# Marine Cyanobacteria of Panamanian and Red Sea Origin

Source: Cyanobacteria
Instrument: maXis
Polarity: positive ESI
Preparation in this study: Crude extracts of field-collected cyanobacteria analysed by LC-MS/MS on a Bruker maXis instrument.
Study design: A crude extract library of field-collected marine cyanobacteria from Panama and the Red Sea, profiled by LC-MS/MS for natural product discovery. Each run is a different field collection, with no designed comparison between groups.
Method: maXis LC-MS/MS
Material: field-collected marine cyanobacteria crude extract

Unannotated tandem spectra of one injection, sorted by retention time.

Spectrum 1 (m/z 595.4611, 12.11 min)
strong (>30%): 595.452
medium (5-30%): 60.065 121.102 123.077 140.107 141.106 150.094 167.104 177.131 191.189 192.161 205.199 220.104 255.155 264.121 282.133 286.192 313.199 324.203 337.182 342.186 360.198 406.186 455.333 468.334 554.448 592.355 592.461 593.386 593.444 593.547

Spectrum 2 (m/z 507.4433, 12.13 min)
strong (>30%): 507.438
weak (<5%): 149.059 149.100 187.150 239.176 474.436 482.813 505.358

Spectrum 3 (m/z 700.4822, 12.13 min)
strong (>30%): 320.148 700.476
medium (5-30%): 140.104 146.121 164.133 183.859 219.135 228.137 256.131 261.108 274.143 275.141 284.131 292.151 293.131 321.151 341.889 374.210 416.203 420.247 424.184 455.316 528.330 529.333 558.319 588.352 590.346 640.457 641.460 644.471 697.423 697.477 697.553 698.435 698.487
weak (<5%): 303.148

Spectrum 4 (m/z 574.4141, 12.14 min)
strong (>30%): 574.406
medium (5-30%): 107.086 135.118 165.095 172.134 195.101 213.118 221.222 235.972 263.242 294.179 310.284 315.187 437.358 438.360 447.267 455.379 521.395 558.456 561.411 571.423 571.490 572.420 572.507
weak (<5%): 219.975 557.415

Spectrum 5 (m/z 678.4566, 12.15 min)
strong (>30%): 678.448
medium (5-30%): 396.191 398.188 630.455 632.449
weak (<5%): 141.118 158.117 172.132 187.150 248.166 249.115 263.067 274.143 303.093 320.149 321.158 338.202 356.202 374.211 375.214 376.207 380.171 394.226 395.227 397.195 399.199 455.319 604.408 613.284 631.447 633.457 675.383 675.461 676.466 676.520 676.573

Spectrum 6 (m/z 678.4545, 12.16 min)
strong (>30%): 396.191 678.447
medium (5-30%): 397.194 398.189
weak (<5%): 134.110 185.110 256.132 274.139 303.085 304.088 319.008 374.200 376.224 378.182 379.183 380.172 394.218 399.190 402.245 407.221 470.307 479.433 506.355 519.362 534.013 604.405 605.397 630.452 631.452 632.449 639.555 663.462 675.466 675.549 676.456 676.520

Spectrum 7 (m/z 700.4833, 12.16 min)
strong (>30%): 700.477
medium (5-30%): 140.107 228.138 256.134 274.146 292.154 302.141 320.150 321.154 356.191 416.206 528.329 588.355 589.358 640.454 641.456 656.467
weak (<5%): 141.109 150.126 246.150 293.144 303.138 317.169 358.195 374.208 376.204 394.219 417.206 476.218 500.194 529.336 590.352 657.469 658.467 683.696 697.512

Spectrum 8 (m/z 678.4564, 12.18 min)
strong (>30%): 396.192 678.448
medium (5-30%): 397.195 398.191
weak (<5%): 322.153 378.179 399.194 604.409

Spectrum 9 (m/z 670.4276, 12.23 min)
strong (>30%): 670.421
medium (5-30%): 105.076 107.086 119.088 123.079 140.107 145.103 158.112 172.125 173.079 174.084 218.788 227.198 228.207 243.184 265.220 283.261 312.291 360.195 364.165 365.365 519.363 531.323 544.381 656.501 666.603 667.482 667.570 668.404 668.453 668.559
weak (<5%): 155.111 366.166 417.277

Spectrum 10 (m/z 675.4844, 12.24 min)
strong (>30%): 396.192
medium (5-30%): 397.194 398.189
weak (<5%): 322.154 378.180 604.408 660.437 672.422 675.479

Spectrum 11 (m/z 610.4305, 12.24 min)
strong (>30%): 123.078 140.106 154.124 356.190 502.312 607.478
medium (5-30%): 142.117 147.119 164.072 165.091 174.126 189.073 202.125 276.121 294.132 342.184 350.197 372.184 390.184 394.219 406.253 455.315 523.485 558.375 591.538 607.391 608.491 608.574 608.625 608.741 610.429

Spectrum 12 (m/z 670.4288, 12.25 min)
strong (>30%): 670.422
medium (5-30%): 121.854 123.083 140.106 152.111 158.116 162.089 172.128 175.143 193.169 227.202 239.095 253.064 312.298 331.274 364.166 365.171 366.173 384.377 388.220 394.264 398.241 413.261 417.257 531.319 532.317 533.324 597.484 633.423 650.506 667.430 667.490 667.601 668.416 668.479 668.570
